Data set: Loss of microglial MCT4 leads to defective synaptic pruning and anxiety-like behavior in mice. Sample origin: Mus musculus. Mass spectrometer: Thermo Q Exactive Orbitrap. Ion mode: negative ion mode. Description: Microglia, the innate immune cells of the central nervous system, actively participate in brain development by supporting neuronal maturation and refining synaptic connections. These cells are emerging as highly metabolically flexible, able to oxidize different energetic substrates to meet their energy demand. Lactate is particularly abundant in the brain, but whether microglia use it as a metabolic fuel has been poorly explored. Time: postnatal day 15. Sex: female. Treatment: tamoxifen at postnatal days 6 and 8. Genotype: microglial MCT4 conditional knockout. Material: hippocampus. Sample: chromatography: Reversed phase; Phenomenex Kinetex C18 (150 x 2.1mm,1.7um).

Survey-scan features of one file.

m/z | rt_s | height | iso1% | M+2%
306.981 | 47 | 1.9e5 | 9 | -
376.963 | 47 | 1.9e5 | - | -
278.986 | 47 | 1.7e5 | - | -
360.932 | 47 | 1.7e5 | - | -
418.974 | 47 | 1.6e5 | 9 | 13
392.937 | 47 | 1.6e5 | - | -
362.948 | 47 | 1.4e5 | - | -
434.948 | 47 | 1.3e5 | - | -
376.906 | 47 | 1.3e5 | - | -
182.967 | 47 | 1.3e5 | - | -
378.922 | 47 | 1.2e5 | - | -
280.945 | 47 | 1.2e5 | - | -
404.958 | 47 | 1.1e5 | - | -
420.932 | 47 | 1.1e5 | - | -
352.945 | 48 | 1.4e5 | - | -
254.968 | 48 | 1.2e5 | - | -
128.958 | 49 | 7.7e5 | 2 | 7
294.903 | 49 | 1.1e5 | - | -
144.953 | 49 | 5.0e5 | - | -
100.963 | 49 | 4.6e5 | - | -
222.902 | 49 | 2.1e5 | - | -
264.913 | 49 | 2.0e5 | - | -
236.918 | 49 | 1.8e5 | - | -
304.848 | 49 | 1.5e5 | - | -
280.887 | 49 | 1.5e5 | - | -
250.898 | 49 | 1.4e5 | - | -
238.876 | 49 | 1.2e5 | - | -
160.948 | 49 | 6.6e5 | - | -
276.853 | 49 | 2.0e5 | - | -
318.864 | 49 | 1.1e5 | - | -
220.887 | 50 | 5.7e5 | 2 | 14
236.861 | 50 | 5.4e5 | 2 | 22
135.030 | 50 | 3.2e5 | 4 | -
178.933 | 50 | 1.7e5 | - | -
260.880 | 50 | 1.7e5 | - | -
194.907 | 50 | 1.6e5 | - | -
196.925 | 50 | 1.1e5 | - | -
116.958 | 50 | 6.6e5 | - | -
204.912 | 50 | 1.6e5 | - | -
198.904 | 50 | 1.5e5 | - | -
182.930 | 50 | 1.2e5 | - | -
72.968 | 50 | 1.1e5 | - | -
130.086 | 51 | 4.0e5 | 6 | -
100.984 | 51 | 1.9e5 | - | -
140.010 | 53 | 2.6e5 | - | -
132.981 | 54 | 2.4e5 | - | -
90.970 | 55 | 2.8e5 | - | -
78.957 | 55 | 1.7e5 | - | -
267.073 | 58 | 7.0e5 | 11 | -
94.979 | 59 | 7.6e5 | - | -
160.976 | 60 | 2.9e5 | - | -
94.979 | 62 | 7.5e5 | - | -
83.023 | 62 | 7.0e5 | - | -
96.968 | 62 | 6.3e5 | - | -
134.893 | 62 | 1.5e5 | - | -
98.023 | 62 | 1.1e5 | - | -
116.927 | 62 | 9.1e5 | - | -
132.981 | 66 | 1.8e5 | - | -
174.991 | 67 | 2.7e5 | 4 | -
118.965 | 67 | 1.9e5 | - | -
201.025 | 69 | 3.8e5 | 10 | 14
187.009 | 69 | 3.6e5 | - | -
172.993 | 69 | 2.4e5 | 2 | -
144.998 | 69 | 1.2e5 | 13 | 14
159.014 | 69 | 1.1e5 | - | -
164.071 | 73 | 2.3e5 | 9 | -
83.023 | 76 | 6.2e5 | - | -
160.976 | 78 | 3.9e5 | - | -
146.960 | 78 | 3.1e5 | - | -
115.050 | 79 | 1.1e5 | - | -
146.960 | 85 | 3.1e5 | - | -
116.927 | 89 | 6.4e5 | - | -
83.024 | 90 | 5.3e5 | - | -
83.023 | 98 | 5.6e5 | - | -
146.960 | 98 | 3.5e5 | 2 | -
134.046 | 102 | 5.3e5 | - | -
121.028 | 102 | 3.6e5 | 8 | -
112.984 | 102 | 3.6e5 | 2 | -
106.040 | 102 | 2.5e5 | 5 | -
213.963 | 103 | 7.5e5 | - | -
203.082 | 103 | 6.7e5 | 11 | -
164.020 | 103 | 1.1e5 | - | -
207.011 | 103 | 1.2e5 | - | -
168.988 | 104 | 5.9e5 | - | -
212.979 | 104 | 2.6e5 | - | -
213.015 | 104 | 1.8e5 | - | -
106.927 | 104 | 1.3e5 | - | -
90.932 | 104 | 2.6e5 | - | -
192.928 | 104 | 1.8e5 | - | -
89.924 | 104 | 1.4e5 | - | -
92.927 | 104 | 1.1e5 | - | -
234.975 | 105 | 4.0e6 | - | -
235.973 | 105 | 3.0e6 | 5 | 2
217.002 | 105 | 2.6e6 | 7 | 1
202.987 | 105 | 2.5e6 | 5 | 1
174.954 | 105 | 2.1e6 | 2 | 18
188.971 | 105 | 1.7e6 | 5 | 1
236.971 | 105 | 1.5e6 | 4 | 14
177.967 | 105 | 1.4e6 | 4 | -
221.957 | 105 | 1.2e6 | 5 | -
